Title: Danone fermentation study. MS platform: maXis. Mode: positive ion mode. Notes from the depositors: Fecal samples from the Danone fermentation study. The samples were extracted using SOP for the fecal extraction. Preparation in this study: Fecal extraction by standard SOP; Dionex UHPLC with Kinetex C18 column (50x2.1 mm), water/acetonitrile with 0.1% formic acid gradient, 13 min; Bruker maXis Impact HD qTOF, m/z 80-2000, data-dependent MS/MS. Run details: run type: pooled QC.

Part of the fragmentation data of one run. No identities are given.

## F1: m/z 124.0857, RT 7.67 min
<pre>
83.0603 5
107.0601 10
116.9728 7
124.0849 100
</pre>

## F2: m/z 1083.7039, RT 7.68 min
<pre>
87.0415 16
117.0907 6
203.1346 6
291.2219 7
327.1307 6
337.1005 14
423.2059 6
586.3303 7
614.6929 8
647.0428 8
686.5610 7
880.5455 8
915.5997 7
989.7739 6
1037.6847 12
1038.7062 16
1079.7344 12
1083.6997 100
</pre>

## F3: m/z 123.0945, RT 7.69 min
<pre>
123.0461 13
123.0930 100
</pre>

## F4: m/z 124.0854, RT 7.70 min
<pre>
115.9591 4
124.0880 100
</pre>

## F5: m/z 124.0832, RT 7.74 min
<pre>
116.9631 55
116.9772 100
</pre>

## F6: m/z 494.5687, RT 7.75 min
<pre>
190.0038 4
193.9224 10
226.9436 7
251.0511 5
273.3247 7
309.1288 5
337.1216 6
370.8710 6
374.7667 5
386.9188 4
408.1726 6
449.1904 6
454.7509 5
458.6632 5
492.5028 5
492.5475 5
494.5693 100
</pre>

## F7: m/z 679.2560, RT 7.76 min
<pre>
337.1037 66
338.1069 13
365.1344 100
366.1411 38
677.4092 8
</pre>

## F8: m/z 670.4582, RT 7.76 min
<pre>
88.0469 3
175.1341 6
177.1157 4
227.8325 5
266.8710 4
302.2075 8
317.2194 3
366.1409 4
383.1502 3
432.2703 3
612.0831 5
659.9275 4
659.9686 6
660.9963 4
667.8392 3
667.9763 16
668.4783 4
670.4577 100
</pre>

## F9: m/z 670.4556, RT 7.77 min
<pre>
139.0715 5
186.1229 7
302.2263 4
309.2780 3
317.0604 3
326.8372 3
337.1024 6
338.1027 4
386.8463 4
487.3204 4
630.7204 3
634.3804 3
652.2838 4
662.8990 4
667.4478 3
667.8585 3
667.9890 8
670.4585 100
</pre>

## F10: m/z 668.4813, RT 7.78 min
<pre>
81.0315 49
117.0925 72
157.1044 37
163.1189 34
175.1307 30
175.1454 35
233.1693 52
242.1333 42
244.1628 76
351.1353 44
365.1327 29
385.2120 34
445.8280 44
486.7173 34
657.4851 51
660.9920 31
666.8843 42
668.4807 100
</pre>

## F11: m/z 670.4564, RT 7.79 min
<pre>
81.0323 4
117.0906 3
135.1041 4
164.9396 2
175.1329 2
215.1416 3
273.1883 2
287.2440 2
311.2941 2
331.1893 2
331.7411 2
389.2399 2
402.7838 2
563.3588 3
659.4665 2
667.9697 9
668.4849 4
670.4545 100
</pre>

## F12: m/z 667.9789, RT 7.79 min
<pre>
99.0782 20
117.0900 100
118.0908 23
175.1331 47
202.1184 18
215.1433 60
233.1788 40
244.1671 21
302.7075 34
311.2683 21
311.2979 31
313.2000 19
337.1059 34
367.1394 23
383.1796 20
487.3058 22
650.6401 19
659.4623 29
</pre>

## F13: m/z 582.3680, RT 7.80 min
<pre>
81.0289 6
87.0456 16
119.0856 3
186.9147 4
198.0883 3
200.1200 3
229.1468 3
240.8734 3
272.9479 3
324.0381 3
330.1984 3
462.7150 3
544.3439 3
559.8615 5
579.5911 5
579.8877 5
580.3925 7
582.3693 100
</pre>

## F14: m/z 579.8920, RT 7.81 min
<pre>
76.0798 11
87.0443 100
99.0800 16
167.0853 11
180.9013 11
229.1443 14
233.0825 13
233.1739 21
234.1804 10
288.8605 9
296.2532 9
337.1061 16
375.2037 9
470.4249 9
487.3037 15
568.9474 18
577.9116 11
579.8907 34
</pre>

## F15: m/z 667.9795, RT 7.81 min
<pre>
81.0291 52
115.0752 25
117.0928 86
175.1354 72
186.1232 62
215.1513 26
233.1689 41
244.1718 28
255.1544 29
273.1891 29
283.2639 29
296.1862 26
477.2976 32
556.2170 31
659.3711 29
662.4460 31
665.4318 59
667.9780 100
</pre>

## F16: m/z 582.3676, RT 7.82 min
<pre>
81.0280 7
87.0429 27
131.0610 4
145.0884 5
200.1234 7
203.1259 8
229.1033 5
268.9468 5
287.1859 5
337.1111 5
365.1295 6
390.7341 4
417.2308 4
559.3575 7
559.8672 6
579.8837 6
580.3965 11
582.3673 100
</pre>

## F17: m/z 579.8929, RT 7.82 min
<pre>
81.0315 28
87.0428 100
145.0807 17
159.1363 19
184.0686 16
200.1249 21
205.1071 20
224.1257 18
229.1526 20
233.1807 27
260.7306 18
287.1827 25
516.2903 17
520.7059 27
531.3134 18
546.3655 17
559.3688 39
574.5789 19
</pre>

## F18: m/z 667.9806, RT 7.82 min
<pre>
99.0820 25
117.0913 100
117.9579 24
164.9346 22
186.1229 49
215.1460 33
233.1711 22
302.2040 42
307.1812 22
352.3185 24
418.2875 23
429.2811 25
436.2994 22
630.6905 27
646.7792 26
649.5110 25
659.9944 29
667.9756 64
</pre>

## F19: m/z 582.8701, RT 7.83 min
<pre>
87.0445 54
117.0905 11
145.0776 7
151.0843 8
189.0172 7
265.8564 6
270.3251 7
287.6854 6
316.2088 7
337.0685 7
371.3223 7
430.2855 6
487.3344 11
559.3753 7
579.8903 12
580.4030 23
581.3583 10
582.8721 100
</pre>

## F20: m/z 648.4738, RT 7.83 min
<pre>
117.0917 7
175.1298 11
337.0616 4
337.1045 100
338.1087 15
</pre>

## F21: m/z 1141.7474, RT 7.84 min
<pre>
142.9311 4
204.9095 4
337.1023 5
386.7596 4
526.3660 5
531.1025 4
641.9014 6
700.5942 6
788.5480 4
1095.7557 6
1096.5486 5
1096.7390 6
1126.8322 4
1137.8220 5
1138.8070 10
1139.6973 4
1139.7864 5
1141.7417 100
</pre>

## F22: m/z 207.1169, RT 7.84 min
<pre>
84.0613 6
124.0874 43
148.0854 28
149.0852 7
165.1135 100
166.0752 5
166.0987 25
</pre>

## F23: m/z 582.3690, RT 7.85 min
<pre>
87.0433 24
117.0936 4
157.1280 5
158.1248 5
186.9087 4
200.1173 6
245.0680 4
258.1559 6
263.9122 4
310.3179 4
337.0986 19
338.1056 4
399.2058 6
489.3115 4
571.8286 4
579.8868 11
580.3868 10
582.3681 100
</pre>

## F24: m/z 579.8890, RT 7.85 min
<pre>
87.0459 100
133.0855 40
200.1179 24
203.1248 28
229.1469 44
233.1975 35
242.8684 25
258.1595 60
260.8798 27
263.9642 21
277.0561 28
307.2625 32
320.8691 25
337.1077 33
537.3600 31
559.3246 31
576.3436 22
579.8829 43
</pre>

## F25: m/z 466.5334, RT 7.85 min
<pre>
99.0465 3
107.0126 2
164.9312 3
169.0157 2
239.1434 3
272.3238 2
364.8280 3
399.9695 3
446.7422 2
453.2260 2
466.5356 100
</pre>

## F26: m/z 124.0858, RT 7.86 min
<pre>
116.9614 4
124.0868 100
</pre>

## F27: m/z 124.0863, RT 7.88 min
<pre>
116.9743 4
124.0873 100
</pre>

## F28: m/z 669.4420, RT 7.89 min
<pre>
157.1163 22
190.9053 16
214.0224 18
233.1686 24
302.7066 15
319.2001 12
331.0506 18
332.6576 14
337.1032 34
385.2346 12
506.8331 13
643.6106 15
644.5777 23
659.1274 15
666.5045 13
666.8666 17
667.4722 18
669.4429 100
</pre>

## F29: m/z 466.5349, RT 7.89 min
<pre>
85.8632 4
95.0875 3
159.1081 3
227.1234 3
249.2231 3
268.1585 2
279.1566 3
324.8470 3
337.1025 4
337.9287 3
351.0496 3
352.8068 3
360.8586 3
372.7456 3
404.7654 2
423.2533 4
464.2050 3
466.5346 100
</pre>

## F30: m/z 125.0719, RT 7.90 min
<pre>
102.9501 100
115.9383 35
115.9662 86
116.9607 30
</pre>

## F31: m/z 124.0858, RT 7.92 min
<pre>
115.9617 2
116.9709 8
124.0870 100
</pre>

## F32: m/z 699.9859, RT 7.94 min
<pre>
117.0886 8
175.1333 27
186.1242 17
233.1917 13
284.8747 9
291.2108 11
301.8188 7
337.1004 12
338.1081 8
366.1341 8
467.3119 9
520.6940 8
626.8400 8
640.6393 7
696.9962 22
697.4908 17
698.2837 9
699.9856 100
</pre>

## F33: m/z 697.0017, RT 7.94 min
<pre>
87.0409 48
175.1323 69
233.1723 52
244.1677 94
288.8498 52
290.8819 52
331.7383 59
337.1038 100
381.2878 53
480.2116 52
500.7153 47
525.8677 44
595.3362 53
603.6637 53
679.4773 59
688.4371 47
694.5217 58
697.0110 63
</pre>

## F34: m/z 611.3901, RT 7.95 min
<pre>
87.0450 16
88.0460 4
99.0436 3
115.0716 7
145.0880 3
200.1207 6
325.9335 4
337.1037 5
364.1085 4
367.2761 3
386.8114 3
404.2689 3
417.2051 3
526.5754 5
608.8066 3
608.9146 10
609.4197 17
611.3876 100
</pre>

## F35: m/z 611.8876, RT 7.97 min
<pre>
81.0319 4
87.0426 17
99.0067 4
115.0746 4
134.0872 4
155.0080 4
195.1445 4
200.1245 11
203.1309 7
271.1565 5
316.2371 5
337.1044 10
588.3803 7
601.4023 4
608.9137 11
609.4167 18
609.9119 14
611.8911 100
</pre>

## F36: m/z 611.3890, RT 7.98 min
<pre>
87.0430 17
200.1260 3
203.1376 5
212.1547 3
252.1475 3
258.1593 4
261.1747 3
287.6852 3
288.8629 4
359.2018 5
402.7702 3
588.3842 3
588.8866 3
590.9786 4
608.9081 10
609.4090 26
609.8755 4
611.3873 100
</pre>

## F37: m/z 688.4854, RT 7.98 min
<pre>
81.0704 11
99.0793 25
101.0983 13
115.0770 10
117.0903 100
118.0949 13
135.1035 10
175.1348 10
186.1218 19
215.1424 19
244.1731 11
291.2252 14
337.1055 18
389.2527 11
505.3232 11
545.3739 11
546.3809 13
591.5256 11
</pre>

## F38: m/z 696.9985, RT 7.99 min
<pre>
117.0903 70
175.1337 36
186.1219 32
215.1401 14
216.1464 14
233.1671 18
255.1570 15
276.2912 12
291.2166 22
337.1116 19
429.2852 14
487.3061 20
589.5967 13
611.3939 13
679.4719 13
688.4752 13
695.4793 20
697.0010 100
</pre>

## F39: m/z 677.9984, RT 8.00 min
<pre>
108.0881 4
117.0929 21
175.1343 9
233.1776 10
337.1036 52
338.1047 15
365.1353 100
366.1390 16
</pre>

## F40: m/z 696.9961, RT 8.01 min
<pre>
117.0920 61
157.1023 30
175.1352 64
186.1248 68
215.1418 77
233.1713 40
273.1874 61
299.7310 24
337.1076 60
389.2534 70
431.7318 29
647.8043 23
679.4563 25
686.5267 30
688.4809 47
688.9879 37
694.5159 33
696.9966 100
</pre>

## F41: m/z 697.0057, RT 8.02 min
<pre>
101.0943 29
117.0903 92
160.9820 28
175.1332 79
186.1230 33
233.1727 51
244.1715 35
255.1473 31
273.1884 32
311.3146 37
331.2356 32
337.1056 80
389.2398 30
676.6173 29
688.4872 42
689.0096 32
694.4351 28
697.0002 100
</pre>

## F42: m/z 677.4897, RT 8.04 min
<pre>
99.0829 6
115.0743 5
117.0912 10
175.1293 9
204.1569 5
233.1738 11
337.1046 64
338.1121 13
365.1350 100
366.1378 27
</pre>

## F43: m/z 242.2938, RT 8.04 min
<pre>
85.0994 100
86.1022 16
105.0337 14
131.1393 24
147.9920 19
159.0151 13
168.8710 18
196.9106 17
212.9774 13
220.8134 16
236.8668 13
</pre>

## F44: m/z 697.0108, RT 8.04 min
<pre>
117.0900 82
157.1282 27
175.1376 34
184.8933 25
186.1241 25
215.1488 63
233.1750 100
311.3011 46
334.1036 27
337.1051 55
338.1186 25
477.0253 27
561.4100 25
563.3658 25
661.4470 34
661.8790 30
686.4998 26
697.0013 95
</pre>

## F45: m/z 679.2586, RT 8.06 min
<pre>
175.1335 6
233.1709 5
337.1037 45
338.1026 8
365.1376 100
366.1370 14
367.1405 6
426.3250 4
677.4108 9
</pre>

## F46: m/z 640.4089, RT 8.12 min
<pre>
81.0297 4
87.0448 28
88.0477 7
117.0876 4
171.0075 4
175.1334 6
200.1219 4
203.1295 5
229.1386 6
258.1636 4
283.2661 3
287.1904 4
337.1020 5
618.9130 3
637.9369 17
638.4348 16
638.6098 4
640.4111 100
</pre>

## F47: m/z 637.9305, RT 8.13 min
<pre>
87.0429 100
145.0864 13
168.0739 11
200.1214 26
203.1244 19
229.1338 14
261.1638 14
284.7122 12
313.7162 11
316.7036 18
324.1744 14
571.1416 11
617.3954 11
617.8878 11
629.8682 13
635.4479 19
635.9598 16
637.9330 88
</pre>

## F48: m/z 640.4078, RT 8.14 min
<pre>
81.0309 6
87.0442 29
88.0477 2
92.0596 2
117.0894 4
145.0877 2
200.1247 7
203.1257 2
229.1369 2
258.1643 2
308.2923 2
319.2200 3
335.3414 3
617.3585 2
618.4039 3
637.9300 17
638.4362 22
640.4124 100
</pre>

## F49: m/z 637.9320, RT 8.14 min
<pre>
87.0441 97
101.0949 12
145.0926 11
200.1230 21
203.1317 34
228.0350 10
229.1456 19
283.2716 13
287.1807 19
341.2021 12
365.1401 19
545.3602 11
617.4143 28
617.9130 13
618.4342 15
635.4323 22
635.9550 13
637.9350 100
</pre>

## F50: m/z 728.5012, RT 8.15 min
<pre>
101.0940 3
117.0934 16
175.1344 5
186.1286 3
215.1452 5
233.1722 7
244.1673 4
273.1833 4
302.1878 3
416.9984 3
487.8116 3
718.0090 3
724.6117 13
725.4927 5
725.6024 3
726.0181 14
726.5253 28
728.4993 100
</pre>

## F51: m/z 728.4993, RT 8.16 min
<pre>
88.0483 3
99.0706 2
99.1168 2
117.0909 9
118.0904 4
176.1390 2
215.1443 5
233.1699 4
244.1557 5
273.1172 3
331.2386 3
337.1089 5
349.2576 2
640.9239 2
724.5933 2
726.0284 15
726.5247 8
728.5007 100
</pre>

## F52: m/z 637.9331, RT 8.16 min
<pre>
87.0430 100
88.0465 10
101.0793 11
101.0950 16
157.1208 17
159.1389 15
229.1419 23
248.8875 14
283.2634 16
287.6864 21
307.1658 17
307.2599 10
317.2147 12
337.1046 17
361.9041 15
590.1463 11
617.9152 37
635.4618 26
</pre>

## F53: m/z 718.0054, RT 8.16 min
<pre>
81.0304 17
87.0419 11
117.0903 100
135.0957 9
175.1306 52
186.1229 32
215.1421 30
230.1557 8
233.1734 16
235.1808 11
244.1674 17
291.2246 12
309.7437 9
331.1316 9
337.1033 8
389.2457 9
563.4040 10
715.5015 9
</pre>

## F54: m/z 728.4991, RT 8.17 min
<pre>
101.0662 3
115.0722 2
117.0933 5
175.1325 2
215.1387 3
233.1759 4
244.1658 2
273.1890 2
282.1880 3
338.1086 2
563.3639 3
659.8238 2
717.4537 2
717.5168 4
718.5077 2
726.0264 11
726.5260 15
728.5012 100
</pre>

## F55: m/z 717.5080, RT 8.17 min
<pre>
80.9475 12
99.0777 14
115.0761 11
117.0896 100
118.0950 16
175.1331 86
186.1249 55
208.9138 12
215.1419 43
233.1736 26
234.1764 13
244.1617 41
289.0412 11
291.2166 20
302.1974 12
331.2265 11
371.2270 17
389.2473 21
</pre>

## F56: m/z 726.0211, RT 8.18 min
<pre>
81.0302 25
99.0783 19
117.0913 63
120.0261 19
215.1468 44
244.1662 31
291.2075 18
302.2083 34
313.1991 28
313.8465 20
331.2100 34
337.1057 30
378.2722 22
447.8147 19
615.8298 22
717.5109 43
723.6128 31
726.0198 100
</pre>

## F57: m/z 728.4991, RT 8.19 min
<pre>
101.1006 2
117.0906 8
175.1340 6
176.1434 2
215.1448 2
233.1701 2
244.1673 2
311.2198 2
337.1063 3
389.2542 2
413.2600 1
561.3497 2
679.4685 2
717.5090 2
718.0185 2
726.0234 17
726.5189 7
728.4990 100
</pre>

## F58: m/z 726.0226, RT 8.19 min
<pre>
81.0309 12
108.0799 9
117.0911 21
175.1296 20
233.1716 9
239.7981 11
244.1626 15
282.1967 13
331.2352 10
337.1039 18
365.1355 9
565.4748 11
717.5008 19
718.0230 13
723.4924 13
723.5473 23
723.5906 17
726.0209 100
</pre>

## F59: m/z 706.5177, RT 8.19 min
<pre>
116.9062 5
117.0648 5
117.0926 33
118.0922 12
157.1261 7
166.1372 6
175.1314 31
204.1584 18
233.1765 17
262.1958 15
291.2192 14
309.2299 6
337.1029 10
365.1344 100
366.1419 8
597.4283 5
703.6300 18
704.5895 8
</pre>

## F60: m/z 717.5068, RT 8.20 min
<pre>
81.0324 15
81.0692 12
99.0741 11
117.0902 100
175.1317 52
186.1198 48
215.1428 61
233.1760 38
242.1344 10
245.1441 12
270.7076 11
273.1793 20
274.1919 11
291.2050 12
302.2132 16
324.8201 13
447.2941 14
505.3326 12
</pre>

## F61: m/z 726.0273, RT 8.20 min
<pre>
81.0309 63
115.0768 23
117.0903 88
139.0746 20
140.9586 22
175.1319 100
186.1259 23
245.1718 22
281.6906 20
337.1039 52
365.1465 29
429.3046 20
448.2958 25
487.3319 21
505.3456 41
575.4011 23
680.4714 27
723.5786 50
</pre>

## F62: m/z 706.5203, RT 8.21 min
<pre>
101.0935 13
117.0883 47
118.0900 14
175.1342 33
233.1775 25
233.2217 9
262.1932 22
291.2242 8
300.2285 9
365.1341 100
366.1408 25
367.1400 8
383.2729 12
470.1592 8
669.4388 8
676.3474 9
703.6339 8
704.6074 10
</pre>

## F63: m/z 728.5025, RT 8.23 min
<pre>
117.0894 8
175.1318 5
186.1226 5
215.1431 4
216.1445 2
233.1676 3
244.1654 5
313.1935 3
385.2149 3
429.2746 2
447.2979 3
550.7013 2
717.5074 8
718.5125 3
724.8375 3
726.0208 15
726.5220 19
728.4984 100
</pre>

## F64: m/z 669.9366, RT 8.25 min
<pre>
81.0325 11
87.0435 25
115.0751 15
175.1322 14
190.1164 11
203.1380 10
229.1429 12
247.8314 9
337.0971 11
429.2855 13
475.2097 10
590.3729 10
666.9564 36
667.4513 41
667.7588 11
667.9232 11
667.9616 15
669.9268 100
</pre>

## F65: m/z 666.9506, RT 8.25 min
<pre>
87.0427 93
101.0951 20
145.0847 20
203.1277 25
229.1286 21
229.1402 23
258.1630 42
277.0639 23
309.2837 23
311.2931 25
316.2006 20
337.1119 37
475.2927 23
499.3802 20
646.9396 32
663.9788 19
664.9702 65
666.9494 100
</pre>

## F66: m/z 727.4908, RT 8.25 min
<pre>
115.0771 14
117.0937 29
149.0610 17
175.1286 22
186.1375 18
197.1171 15
215.1412 18
231.1564 12
233.1809 25
244.1677 15
337.1036 38
365.1275 15
366.1396 12
447.3031 13
563.3625 13
716.8569 12
725.5220 24
727.4968 100
</pre>

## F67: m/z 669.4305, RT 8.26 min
<pre>
81.0315 7
85.0629 2
87.0435 16
140.0804 3
203.1295 7
229.1404 3
258.1642 6
261.1682 3
283.2584 3
337.1091 5
399.2318 3
438.2861 3
623.0970 3
626.0739 2
666.4648 3
666.9503 24
667.4594 22
669.4304 100
</pre>

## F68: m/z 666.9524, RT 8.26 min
<pre>
87.0436 91
88.0527 9
118.0957 18
150.1503 10
156.0692 10
159.0269 9
203.1299 14
229.1431 13
236.1628 9
284.8080 9
339.7274 11
417.2546 9
452.7192 9
593.3069 10
626.9718 16
661.3271 10
664.9737 17
666.9588 100
</pre>

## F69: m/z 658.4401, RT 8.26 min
<pre>
87.0438 100
88.0462 19
137.1126 11
145.0911 10
166.1236 11
200.1074 15
201.1218 12
203.1293 53
229.1426 21
233.1756 22
261.1713 18
272.1938 12
287.1660 11
309.2776 15
337.1131 14
400.1898 12
432.2021 10
622.7622 10
</pre>

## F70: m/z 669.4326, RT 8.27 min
<pre>
81.0310 3
87.0436 19
188.8682 1
200.1187 3
229.1425 1
255.1562 2
261.1676 1
287.1795 1
287.6892 2
337.0945 2
365.1419 1
545.3612 1
646.4607 2
646.9247 2
666.7910 2
666.9550 18
667.4554 19
669.4337 100
</pre>

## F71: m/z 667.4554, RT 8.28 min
<pre>
76.9000 8
81.0315 22
87.0439 100
117.0905 14
120.0840 9
145.0858 8
175.1339 9
229.1450 28
258.1687 14
309.2770 11
312.2995 8
331.8698 8
646.9136 13
651.1066 9
664.4838 8
665.3469 12
665.4601 14
667.4526 46
</pre>

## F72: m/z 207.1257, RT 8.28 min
<pre>
83.0605 9
124.0872 14
148.0869 21
149.0926 3
150.0708 3
165.1132 73
166.0945 18
167.1017 10
178.9948 5
190.8930 3
207.1241 100
</pre>

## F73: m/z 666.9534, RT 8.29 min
<pre>
87.0432 72
117.0919 7
133.0913 5
200.1026 5
203.1273 9
229.1402 8
233.1771 6
258.1631 9
287.1907 5
287.6981 6
316.2066 6
338.1046 5
364.7997 8
646.4243 5
663.4584 6
664.4716 24
664.9736 15
666.9517 100
</pre>

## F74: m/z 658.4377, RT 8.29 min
<pre>
81.0301 7
87.0432 100
101.0970 7
124.9346 7
186.1260 7
200.1220 24
203.1221 12
208.9196 7
229.1433 19
233.1790 9
255.1024 7
258.1725 7
261.1736 8
319.2192 12
337.1119 11
417.2385 12
470.3351 9
489.0683 8
</pre>
